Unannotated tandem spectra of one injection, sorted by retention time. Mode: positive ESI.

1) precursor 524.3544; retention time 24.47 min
- ++++ (> 70 %): 387.201,388.221
- ++ (10–30 %): 131.080,247.107,253.131,277.084,290.132,291.229,291.313,317.247,328.225,337.253,401.230,452.328,505.270,522.197,522.387
- + (≤ 10 %): 91.066,292.224,298.097,443.910,450.185

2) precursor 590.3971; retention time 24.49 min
- ++++ (> 70 %): 291.232
- +++ (30–70 %): 121.058
- ++ (10–30 %): 91.056,105.064,113.055,133.082,270.026,273.221,283.165,293.218,294.223,309.246,323.197,335.269,343.121,343.246,353.218,359.199,385.185,395.218,588.244,588.400

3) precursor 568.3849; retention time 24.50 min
- ++++ (> 70 %): 291.227
- +++ (30–70 %): 105.072,299.255,342.274,343.126,353.238,359.098
- ++ (10–30 %): 121.081,133.079,174.053,265.962,270.028,273.213,292.238,335.119,335.221,341.277,379.288,397.261,454.306,535.351,539.276

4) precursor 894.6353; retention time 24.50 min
- ++++ (> 70 %): 878.612
- +++ (30–70 %): 106.062,247.206,270.026,289.167,322.242,353.217,417.288,467.146,479.132,480.325,485.283,541.237,563.508,617.493,640.374,881.552
- ++ (10–30 %): 292.231,384.172,398.149,554.142,642.168

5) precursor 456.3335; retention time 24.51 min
- ++++ (> 70 %): 103.054,339.327,454.347
- +++ (30–70 %): 99.043,105.070,121.068,138.928,256.171,276.149,279.165,283.182,287.191,307.139,310.120,315.168,329.054,353.266,388.274,405.358,410.127,436.402,439.287

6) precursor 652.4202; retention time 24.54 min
- ++++ (> 70 %): 652.418
- ++ (10–30 %): 321.148
- + (≤ 10 %): 98.978,104.111,105.067,112.018,125.000,130.037,184.069,322.152,339.159,343.129,351.172,362.165,365.131,423.129,439.304,637.425,638.401,649.414,649.596,650.417

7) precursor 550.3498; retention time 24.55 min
- ++++ (> 70 %): 550.354
- +++ (30–70 %): 532.344
- ++ (10–30 %): 105.067,323.266,343.120,496.320,514.334,515.338,533.352
- + (≤ 10 %): 91.056,107.079,117.068,119.084,121.093,133.100,135.108,146.059,281.228,342.285,397.165,497.349,534.333

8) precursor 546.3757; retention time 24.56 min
- ++++ (> 70 %): 291.233
- +++ (30–70 %): 106.062,309.187,361.130,407.146
- ++ (10–30 %): 93.059,95.082,116.061,121.070,133.097,137.128,208.003,279.200,289.231,323.183,335.241,360.126,362.155,391.150,397.239,528.367,543.467

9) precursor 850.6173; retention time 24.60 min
- ++++ (> 70 %): 343.132,850.624
- ++ (10–30 %): 87.036,264.047,344.133,345.123,442.276,477.133,478.313,516.336,553.278,554.259,584.366,716.137,727.118,753.359,834.572,835.544,837.526
- + (≤ 10 %): 117.088,364.267,402.319

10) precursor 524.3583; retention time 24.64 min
- ++++ (> 70 %): 291.226
- +++ (30–70 %): 121.067,335.260,387.196
- ++ (10–30 %): 91.050,105.064,109.060,118.072,119.083,130.038,132.073,133.076,141.107,257.201,292.225,344.129,353.211,381.298,397.254,503.344,522.327,522.446

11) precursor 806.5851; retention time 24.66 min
- ++++ (> 70 %): 806.579
- ++ (10–30 %): 789.553
- + (≤ 10 %): 93.079,101.057,133.080,287.264,309.192,318.129,343.114,365.135,384.141,423.298,432.399,441.261,486.284,628.106,636.371,668.366,790.324,790.572,791.535,793.518

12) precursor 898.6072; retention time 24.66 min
- ++++ (> 70 %): 302.166,343.118,753.741
- +++ (30–70 %): 121.064,271.105,286.000,298.166,410.299,425.117,434.214,448.136,456.305,484.284,488.241,498.193,544.258,644.224,653.442,687.400,756.542,799.330,817.318

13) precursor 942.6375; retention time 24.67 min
- ++++ (> 70 %): 89.056,125.009,168.959,293.240,294.096,310.139,343.150,349.121,384.149,394.025,394.149,700.424
- +++ (30–70 %): 258.144,330.142,408.229,427.389,488.130,512.311,520.161,537.183,604.377,915.461

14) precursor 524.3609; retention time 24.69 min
- ++++ (> 70 %): 291.228
- ++ (10–30 %): 93.068,105.069,107.081,119.087,121.064,133.085,292.232,309.190,335.258,353.214,397.240,521.410
- + (≤ 10 %): 91.055,266.165,283.180,290.247,385.221,387.199,429.249,503.334,522.181

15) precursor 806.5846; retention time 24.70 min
- ++++ (> 70 %): 806.586
- +++ (30–70 %): 790.564
- ++ (10–30 %): 789.545,793.529
- + (≤ 10 %): 133.076,263.205,273.209,287.272,291.231,307.260,324.164,343.117,373.125,397.265,438.240,453.299,582.463,629.456,663.255,743.939,753.437,789.361

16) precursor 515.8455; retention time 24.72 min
- ++++ (> 70 %): 107.050,291.238,359.212,445.303,463.316,513.345
- +++ (30–70 %): 104.100,119.080,155.113,275.104,281.163,292.223,341.281,343.149,356.258,378.240,389.187,392.178,446.241,478.375,495.328,500.292

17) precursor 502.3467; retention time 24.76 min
- ++++ (> 70 %): 291.231
- +++ (30–70 %): 105.069,121.063,133.081,292.234
- ++ (10–30 %): 91.049,97.058,103.046,104.061,106.061,109.066,119.077,127.165,135.080,273.218,309.183,317.239,335.257,341.199,343.110,397.242,429.215

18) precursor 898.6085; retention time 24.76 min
- ++++ (> 70 %): 175.099,269.190,321.259,343.113,378.256,543.237
- +++ (30–70 %): 135.113,167.852,279.988,305.149,325.189,362.011,381.236,400.274,429.405,468.395,505.217,522.261,557.268,744.303,794.015,875.685

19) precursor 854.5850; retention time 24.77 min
- ++++ (> 70 %): 838.557
- +++ (30–70 %): 839.532,854.583
- ++ (10–30 %): 121.060,133.085,282.124,302.086,328.108,334.189,334.264,345.138,399.257,426.164,427.405,477.321,500.276,514.331,560.310,713.480,837.549,840.526,850.682

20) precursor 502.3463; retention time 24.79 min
- ++++ (> 70 %): 291.233
- +++ (30–70 %): 121.064,133.084
- ++ (10–30 %): 93.069,103.051,105.066,107.078,292.236,309.189,335.247,441.284
- + (≤ 10 %): 91.050,119.080,273.213,299.179,317.247,341.181,343.206,371.244,397.254,415.248,483.337

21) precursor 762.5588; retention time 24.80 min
- ++++ (> 70 %): 762.555
- ++ (10–30 %): 745.528,746.527
- + (≤ 10 %): 121.059,131.067,133.075,287.263,288.256,310.195,335.257,353.218,359.098,397.270,495.284,591.364,657.469,713.468,747.535,749.499,749.743,750.511,760.482

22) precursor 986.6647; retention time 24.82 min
- ++++ (> 70 %): 986.668
- ++ (10–30 %): 133.087,291.233,343.140
- + (≤ 10 %): 117.085,273.284,289.242,318.241,324.337,335.267,399.121,409.117,441.330,459.041,505.357,506.180,527.338,629.355,671.440,690.287,853.582,970.656

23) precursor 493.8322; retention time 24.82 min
- ++++ (> 70 %): 130.042
- +++ (30–70 %): 415.314,423.320,441.338
- ++ (10–30 %): 89.056,97.060,105.077,107.102,113.075,114.008,120.080,133.085,159.107,322.264,335.254,353.221,357.277,359.095,363.261,439.345,478.361,491.323

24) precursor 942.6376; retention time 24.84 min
- ++++ (> 70 %): 927.610
- +++ (30–70 %): 109.116,133.077,149.100,277.217,292.213,303.131,308.145,335.268,343.127,349.263,357.119,415.265,427.325,445.256,454.298,503.263,527.290,702.504,787.556,926.652,942.636

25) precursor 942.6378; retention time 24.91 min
- ++++ (> 70 %): 926.615
- +++ (30–70 %): 291.219,292.237,301.178,343.134,372.258,523.165,559.300,842.662,927.423,927.628
- ++ (10–30 %): 89.051,121.064,293.304,397.257,421.182,757.874,786.554,838.767,859.906,909.789,938.718

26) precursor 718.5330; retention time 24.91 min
- ++++ (> 70 %): 718.530
- +++ (30–70 %): 701.501
- ++ (10–30 %): 702.505
- + (≤ 10 %): 107.078,133.080,287.260,301.143,302.138,309.191,353.225,371.300,441.272,547.327,569.425,703.526,705.478,716.515

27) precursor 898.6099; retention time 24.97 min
- ++++ (> 70 %): 292.236,882.587,883.577
- +++ (30–70 %): 103.050,120.077,291.222,343.124,345.125,495.164,622.277,623.281
- ++ (10–30 %): 122.066,148.076,177.178,184.076,334.267,441.266,448.123,486.292,487.410,601.388,750.358

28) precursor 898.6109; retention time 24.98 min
- ++++ (> 70 %): 882.592
- +++ (30–70 %): 133.088,291.221,292.234,343.131,344.130,883.589
- ++ (10–30 %): 90.067,107.077,121.065,274.220,293.233,303.157,375.144,463.974,523.313,623.339,644.445,646.413,757.429,817.451,837.468

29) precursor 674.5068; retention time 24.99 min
- ++++ (> 70 %): 674.502
- +++ (30–70 %): 657.476
- ++ (10–30 %): 658.481,661.451
- + (≤ 10 %): 133.083,287.260,309.182,397.241,459.271,503.305,504.319,535.307,613.449,659.482

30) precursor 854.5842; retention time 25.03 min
- ++++ (> 70 %): 854.582
- +++ (30–70 %): 838.559
- ++ (10–30 %): 133.085,291.230,837.568,839.557
- + (≤ 10 %): 107.056,119.083,289.249,292.246,293.244,299.111,309.197,327.206,348.991,353.222,442.260,529.319,825.012,825.576,850.862,851.617

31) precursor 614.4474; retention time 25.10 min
- ++++ (> 70 %): 597.408,614.451
- +++ (30–70 %): 598.427
- ++ (10–30 %): 95.077,133.083,287.123,301.219,316.120,317.132,338.098,351.240,359.267,407.187,433.159,472.222,524.268,572.078,579.369,595.449,599.466,611.367,612.370

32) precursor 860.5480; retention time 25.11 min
- ++++ (> 70 %): 96.039,101.050,133.082,262.166,284.100,303.154,347.130,377.170,443.311,489.359,494.381,546.281,568.280,597.309,617.095,705.122
- +++ (30–70 %): 343.119,425.140,491.127,547.256,652.325,811.375

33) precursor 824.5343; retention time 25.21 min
- ++++ (> 70 %): 824.530
- +++ (30–70 %): 711.413
- ++ (10–30 %): 103.036,688.420,710.391,809.512
- + (≤ 10 %): 104.035,105.051,121.066,133.080,265.178,291.232,392.168,439.233,454.168,478.316,505.362,712.388,713.408,807.496,808.514,810.552

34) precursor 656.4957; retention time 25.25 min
- ++++ (> 70 %): 656.490
- +++ (30–70 %): 639.461
- ++ (10–30 %): 343.133,640.481
- + (≤ 10 %): 101.086,115.074,157.116,273.220,291.238,301.260,309.222,322.152,323.287,331.251,355.139,367.258,389.297,425.314,457.354,653.379,654.407,654.520

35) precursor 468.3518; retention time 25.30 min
- ++++ (> 70 %): 103.038
- +++ (30–70 %): 297.153,451.336
- ++ (10–30 %): 279.140,283.170,287.255,452.333
- + (≤ 10 %): 125.000,133.091,280.148,284.183,288.252,299.255,301.136,393.323,405.319,468.353

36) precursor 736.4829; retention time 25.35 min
- ++++ (> 70 %): 736.482
- ++ (10–30 %): 103.039,719.460
- + (≤ 10 %): 104.053,107.047,121.068,272.157,279.148,291.233,307.182,323.177,335.259,367.186,379.284,411.225,455.319,593.313,593.560,661.459,720.454,721.453,734.511

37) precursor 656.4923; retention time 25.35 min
- ++++ (> 70 %): 656.493
- ++ (10–30 %): 130.036,639.459,640.467
- + (≤ 10 %): 99.076,115.075,157.126,215.166,273.207,291.222,293.196,319.197,321.145,331.245,332.253,343.124,367.296,407.312,425.313,641.471,653.383,654.530

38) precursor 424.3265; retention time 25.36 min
- ++++ (> 70 %): 371.294
- +++ (30–70 %): 372.295
- ++ (10–30 %): 103.039,339.263
- + (≤ 10 %): 95.081,105.071,343.295,373.300,389.303,407.314

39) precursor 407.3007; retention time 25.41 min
- ++++ (> 70 %): 371.286
- +++ (30–70 %): 99.040,103.033,106.061,107.091,110.056,136.068,262.171,279.098,289.086,294.156,307.205,331.064,332.215,355.298,363.029,367.404,368.328,375.196,390.295,391.348,405.412

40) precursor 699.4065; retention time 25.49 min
- ++++ (> 70 %): 699.407
- +++ (30–70 %): 697.412
- ++ (10–30 %): 423.305
- + (≤ 10 %): 424.309,611.306,639.404,640.411

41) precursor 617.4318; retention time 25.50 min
- ++++ (> 70 %): 291.229
- +++ (30–70 %): 117.084,130.042,154.095,265.190,270.044,274.220,283.184,292.236,301.283,320.137,321.173,336.257,338.108,353.205,392.315,397.225,487.754,572.336,599.369,614.422,615.478

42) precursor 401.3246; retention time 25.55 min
- ++++ (> 70 %): 295.229
- +++ (30–70 %): 277.213,399.274
- ++ (10–30 %): 105.068,131.084,278.211,296.234,365.315,366.310
- + (≤ 10 %): 97.094,107.077,109.073,113.100,122.101,125.121,149.027,182.099,239.250,298.149,311.292,327.159,339.239

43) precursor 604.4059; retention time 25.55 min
- ++++ (> 70 %): 604.405
- +++ (30–70 %): 461.235,587.371
- ++ (10–30 %): 103.036,291.228,588.386
- + (≤ 10 %): 121.072,135.077,266.146,279.136,285.163,292.238,302.135,318.259,329.216,335.253,379.309,455.332,462.231,585.396,586.423,589.376

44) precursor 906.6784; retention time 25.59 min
- ++++ (> 70 %): 373.201,393.327,423.318,772.482
- +++ (30–70 %): 270.027,292.059,306.139,311.115,330.835,351.227,355.269,380.267,384.293,398.075,437.162,507.259,517.311,567.522,601.061,607.898,732.531,892.622

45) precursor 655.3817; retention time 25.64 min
- ++++ (> 70 %): 655.382
- + (≤ 10 %): 131.041,268.150,272.025,299.142,317.119,321.169,326.250,360.253,379.208,398.225,410.250,416.117,459.274,509.281,546.284,567.286,582.316,595.363,621.456,639.473,653.387

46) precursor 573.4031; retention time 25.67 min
- ++++ (> 70 %): 291.235
- +++ (30–70 %): 133.086,297.236,327.195
- ++ (10–30 %): 103.052,106.058,273.231,283.174,289.158,298.241,301.277,302.136,309.185,317.252,323.251,335.257,335.780,359.210,423.289,447.264,459.318,485.318

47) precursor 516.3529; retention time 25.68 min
- ++++ (> 70 %): 373.185
- +++ (30–70 %): 103.037
- ++ (10–30 %): 291.232,292.233,309.173,310.164,374.189,516.348
- + (≤ 10 %): 105.072,107.083,118.071,119.058,121.062,131.074,133.088,270.073,271.159,288.089,316.173,327.184,375.201,499.320

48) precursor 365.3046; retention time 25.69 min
- ++++ (> 70 %): 105.066,346.226
- +++ (30–70 %): 91.046,96.072,107.085,129.039,157.917,269.187,277.201,303.208,311.072,317.211,329.237,335.141,348.214,349.223,349.353,350.052
- ++ (10–30 %): 98.934,274.132,288.171,320.204

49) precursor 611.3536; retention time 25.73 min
- ++++ (> 70 %): 611.355
- + (≤ 10 %): 133.100,283.259,301.157,310.179,311.123,316.116,323.264,332.226,333.075,343.153,351.215,431.345,432.345,489.189,546.354,556.353,565.545,593.408,608.205,609.362,609.515

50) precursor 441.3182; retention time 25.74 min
- ++++ (> 70 %): 441.313
- +++ (30–70 %): 324.073
- ++ (10–30 %): 107.081,111.079,121.064,291.221,300.150,301.152,315.210,319.060,342.305,343.145,355.207,355.294,364.229,377.389,409.278,410.340,422.285,423.508,424.292,439.203

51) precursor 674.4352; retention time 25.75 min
- ++++ (> 70 %): 674.436
- +++ (30–70 %): 661.451
- + (≤ 10 %): 121.074,125.000,133.089,184.074,291.229,335.262,353.218,535.325,662.435

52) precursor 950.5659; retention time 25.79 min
- ++++ (> 70 %): 804.478,805.505
- +++ (30–70 %): 639.405,933.561,934.572
- ++ (10–30 %): 124.995,322.142,326.217,343.120,356.087,423.297,480.353,551.437,577.106,681.429,785.471,786.459,803.464,806.709,816.497,915.611,932.508

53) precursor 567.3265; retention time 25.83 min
- ++++ (> 70 %): 567.328
- + (≤ 10 %): 107.063,110.069,111.065,130.145,268.201,270.042,300.027,308.261,316.153,318.322,343.138,350.164,373.145,377.259,393.130,399.987,421.995,553.442,564.284,564.448,565.330

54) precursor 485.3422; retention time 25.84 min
- ++++ (> 70 %): 93.062,106.053,291.230,305.238,359.208,482.400
- +++ (30–70 %): 105.072,110.078,116.064,125.052,133.079,300.174,315.156,329.203,364.016,404.184,424.322,443.346,466.274,469.364,470.301,483.434

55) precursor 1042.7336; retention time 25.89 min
- ++++ (> 70 %): 530.379
- +++ (30–70 %): 459.320,531.388
- ++ (10–30 %): 460.320,477.335,532.388
- + (≤ 10 %): 323.279,324.288,478.342,535.342,727.449,728.456,743.427,1042.732

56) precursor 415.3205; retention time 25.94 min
- ++++ (> 70 %): 271.154
- ++ (10–30 %): 121.063,272.155,397.299
- + (≤ 10 %): 91.049,103.050,105.070,291.230

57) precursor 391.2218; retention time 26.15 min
- ++++ (> 70 %): 105.067,121.033,372.273,389.278
- +++ (30–70 %): 129.066,138.143,168.088,249.110,257.224,285.165,287.078,319.966,326.099,346.072,349.154,353.263,354.214,355.280,357.299,371.298,373.260,375.301

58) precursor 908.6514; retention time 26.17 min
- ++++ (> 70 %): 893.642
- +++ (30–70 %): 133.080,259.998,274.207,359.108,375.245,456.377,488.276,531.316,645.333,758.582,895.581
- ++ (10–30 %): 259.905,287.242,301.274,312.014,423.304,461.220,482.228,556.411,646.562,774.471

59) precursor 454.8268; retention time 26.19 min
- ++++ (> 70 %): 315.180
- ++ (10–30 %): 291.235,441.318
- + (≤ 10 %): 103.048,105.068,121.063,133.084,343.120,419.250,435.347,438.411

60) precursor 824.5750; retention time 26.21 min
- ++++ (> 70 %): 824.569
- ++ (10–30 %): 375.242,808.543
- + (≤ 10 %): 107.044,119.082,146.053,261.241,305.245,327.220,343.214,353.227,397.372,414.832,423.304,424.316,442.245,457.126,485.235,520.113,581.371,807.542,809.514

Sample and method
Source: Bacillus tequilensis
MS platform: micrOTOF-Q II
Preparation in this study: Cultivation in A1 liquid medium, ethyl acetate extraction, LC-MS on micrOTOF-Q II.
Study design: Marine bacteria isolated from Brazilian waters were grown in A1 liquid medium and extracted with ethyl acetate. The design compares different isolates against a medium-only control.
Sample: material: bacterial culture extract; method: micrOTOF-Q II; medium: A1 liquid medium; extract: ethyl acetate; strain: BRB-191
Dataset: Marine Bacteria from Sao / Brazil
